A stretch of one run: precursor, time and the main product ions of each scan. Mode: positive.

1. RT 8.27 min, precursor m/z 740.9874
310.289 22
309.286 100
177.116 6
133.089 13
89.062 5

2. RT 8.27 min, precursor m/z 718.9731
716.481 6
715.473 11
310.290 24
309.286 100
265.258 4
177.117 6
133.088 14
89.062 7

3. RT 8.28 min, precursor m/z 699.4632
696.935 5
696.431 6
311.291 4
310.289 28
309.286 100
265.257 7
133.089 15
89.062 7

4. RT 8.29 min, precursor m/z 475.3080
419.247 7
364.185 19
363.180 76
308.120 22
307.116 100
252.055 11
251.053 90

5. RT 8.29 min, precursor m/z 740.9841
310.289 24
309.285 100
177.115 5
133.089 15
89.062 7

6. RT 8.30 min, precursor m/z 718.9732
716.480 7
715.478 9
310.289 21
309.285 100
177.114 6
133.089 14
89.062 4

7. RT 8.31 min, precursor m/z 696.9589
519.272 6
310.289 23
309.286 100
287.155 4
177.118 6
133.089 15
89.061 5

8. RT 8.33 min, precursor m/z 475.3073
419.243 11
364.185 19
363.179 88
308.121 20
307.116 100
269.063 5
252.054 9
251.053 96
137.065 5

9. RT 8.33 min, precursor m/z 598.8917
393.220 4
309.291 7
308.275 22
307.271 100
263.241 7
177.116 13
161.133 4
155.075 4
133.089 18
123.120 7
111.046 6
109.104 10
99.047 5
95.088 6
89.063 8
87.046 5
81.072 4

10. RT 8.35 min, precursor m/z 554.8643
521.266 5
309.283 10
308.273 25
307.271 100
305.167 5
263.245 8
184.078 6
177.118 5
161.140 4
149.136 5
133.088 16
111.048 4
109.104 7
99.046 7
95.086 12
89.061 13

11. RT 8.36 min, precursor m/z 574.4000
309.281 13
308.273 23
307.271 100
263.243 9
245.233 8
177.115 8
155.075 5
151.152 6
137.135 7
133.090 14
121.103 5
99.045 6
95.088 10
89.063 7
81.072 8

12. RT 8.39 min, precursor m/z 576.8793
491.304 6
349.192 5
309.285 15
308.272 16
307.270 100
263.241 8
245.232 5
177.114 9
161.132 5
133.088 28
109.104 10
95.088 5
89.062 21

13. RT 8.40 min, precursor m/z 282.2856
282.283 11
241.277 14
240.274 100
201.056 13
156.179 9
143.052 5
135.045 7
97.105 11
83.088 8
69.072 6

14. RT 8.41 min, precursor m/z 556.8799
393.223 4
309.289 7
308.274 22
307.270 100
289.262 5
263.241 7
245.231 6
221.143 5
177.118 6
166.091 7
149.135 4
147.120 6
144.079 5
133.091 27
124.088 5
121.103 7
109.106 5
107.086 4
97.101 4
95.088 15
89.062 13
81.071 7

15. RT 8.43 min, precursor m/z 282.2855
282.286 22
241.277 14
240.274 100
226.222 6
201.061 5
198.224 7
184.210 14
184.176 4
170.195 5
156.175 5
97.102 4
83.088 8

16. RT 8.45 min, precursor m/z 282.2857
282.287 18
241.277 11
240.274 100
198.226 7
184.210 16
170.195 9
156.179 8
142.162 5
97.104 9
83.087 9
69.072 4

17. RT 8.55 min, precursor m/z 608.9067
311.304 8
309.284 5
284.274 25
283.271 100
177.117 5
155.072 5
133.087 7
89.062 5

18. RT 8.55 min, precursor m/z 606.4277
603.382 13
602.878 7
311.301 8
310.291 6
309.283 10
284.274 14
283.271 100
133.088 11
89.064 5

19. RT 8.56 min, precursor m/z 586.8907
309.283 4
284.273 15
283.270 100
133.090 8
89.061 4

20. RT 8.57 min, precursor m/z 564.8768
284.274 23
283.270 100
133.089 8

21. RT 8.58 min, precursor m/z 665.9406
622.041 19
311.298 15
310.289 22
309.286 100
177.115 5
133.090 10
89.063 8

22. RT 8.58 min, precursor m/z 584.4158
581.369 22
580.869 14
311.300 8
310.288 13
309.287 19
284.273 23
283.271 100
177.117 4
133.091 10
99.046 5
89.062 7

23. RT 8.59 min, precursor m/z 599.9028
310.291 25
309.288 100
283.272 4
177.119 4
133.090 10
89.062 5

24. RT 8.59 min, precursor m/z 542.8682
309.290 5
284.275 18
283.271 100
133.088 8
89.062 4

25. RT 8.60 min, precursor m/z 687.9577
310.292 23
309.288 100
177.117 4
133.090 10
89.063 4

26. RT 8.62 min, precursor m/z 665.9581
310.299 20
309.294 100
133.092 8
89.065 5

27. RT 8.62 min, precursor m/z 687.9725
310.298 27
309.294 100
133.093 10

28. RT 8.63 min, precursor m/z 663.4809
310.298 22
309.294 100
133.093 8
89.065 5

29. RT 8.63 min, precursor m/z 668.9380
668.938 82
310.298 25
309.294 100
133.093 4

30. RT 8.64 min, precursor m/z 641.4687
310.298 22
309.296 100
133.093 8
89.065 5

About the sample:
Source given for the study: food metagenome
Acquired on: maXis
This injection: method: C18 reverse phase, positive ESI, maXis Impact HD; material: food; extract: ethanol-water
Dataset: GFOP - Food - Plate1-26;28
